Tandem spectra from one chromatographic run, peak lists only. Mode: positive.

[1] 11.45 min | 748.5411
Top [above 70% of base peak] at m/z 705.5013.
High [30-70%] at m/z 327.0779.
Mid [10-30%] at m/z 453.2192, 579.3596.
Low [below 10%] at m/z 85.1014, 91.9056, 105.1424.

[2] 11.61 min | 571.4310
Top [above 70% of base peak] at m/z 471.3446, 486.3687.
High [30-70%] at m/z 571.4301.
Mid [10-30%] at m/z 175.0733.
Low [below 10%] at m/z 110.9842, 120.9235, 178.2075, 243.1789, 272.0366, 441.8712, 450.7072.

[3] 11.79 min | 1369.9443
Top [above 70% of base peak] at m/z 495.2662.
High [30-70%] at m/z 439.2036, 496.2696, 551.3289, 552.3326, 607.3917, 608.3949, 663.4544, 664.4575.
Mid [10-30%] at m/z 383.1412, 440.2065.
Low [below 10%] at m/z 327.0767, 384.1456.

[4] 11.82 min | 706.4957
Top [above 70% of base peak] at m/z 495.2659.
High [30-70%] at m/z 439.2033, 551.3284, 607.3912, 663.4538.
Mid [10-30%] at m/z 327.0779, 383.1409.

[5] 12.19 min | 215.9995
Top [above 70% of base peak] at m/z 87.9771.
High [30-70%] at m/z 173.9887.
Low [below 10%] at m/z 109.0202, 123.0806, 141.0340, 144.1754, 164.8281, 175.0349.

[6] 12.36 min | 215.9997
Top [above 70% of base peak] at m/z 87.9772, 173.9888.
Low [below 10%] at m/z 85.9130, 99.8773, 121.1017, 123.0807, 175.0334, 196.8689.

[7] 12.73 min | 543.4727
Top [above 70% of base peak] at m/z 543.4732.
High [30-70%] at m/z 287.2349.
Mid [10-30%] at m/z 291.1944.
Low [below 10%] at m/z 194.8512.

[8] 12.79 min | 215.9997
Top [above 70% of base peak] at m/z 87.9771.
High [30-70%] at m/z 173.9888.
Low [below 10%] at m/z 108.1463, 112.9926, 121.1008, 147.9388, 175.0337, 175.0615.

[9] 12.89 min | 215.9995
Top [above 70% of base peak] at m/z 87.9771.
High [30-70%] at m/z 173.9887.
Low [below 10%] at m/z 76.8936, 123.0805, 174.1026, 175.0343.

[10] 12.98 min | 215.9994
Top [above 70% of base peak] at m/z 87.9771, 173.9887.
Low [below 10%] at m/z 93.1132, 96.0561, 121.1014, 123.0806, 151.0118, 163.0606, 175.0348, 193.7729.

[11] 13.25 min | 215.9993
Top [above 70% of base peak] at m/z 87.9771.
High [30-70%] at m/z 173.9886.
Low [below 10%] at m/z 121.1011, 123.0807, 160.0842, 175.0347.

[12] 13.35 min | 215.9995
Top [above 70% of base peak] at m/z 87.9771.
High [30-70%] at m/z 173.9887.
Low [below 10%] at m/z 80.0130, 88.9976, 118.1314, 121.1007, 123.0806, 134.9647, 172.1574.

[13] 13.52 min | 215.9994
Top [above 70% of base peak] at m/z 87.9771.
High [30-70%] at m/z 173.9887.
Low [below 10%] at m/z 90.8645, 175.0347.

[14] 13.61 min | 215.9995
Top [above 70% of base peak] at m/z 87.9771.
High [30-70%] at m/z 173.9888.
Low [below 10%] at m/z 123.0807, 175.0339, 185.1883, 211.1799.

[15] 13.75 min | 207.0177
Top [above 70% of base peak] at m/z 115.9642.
High [30-70%] at m/z 133.9748.
Mid [10-30%] at m/z 184.0018.
Low [below 10%] at m/z 116.9720, 156.9909, 165.1140, 165.9913.

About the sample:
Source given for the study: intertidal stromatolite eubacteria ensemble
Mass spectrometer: Q Exactive
Preparation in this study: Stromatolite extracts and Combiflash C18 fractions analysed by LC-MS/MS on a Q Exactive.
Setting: intertidal pool
Dataset: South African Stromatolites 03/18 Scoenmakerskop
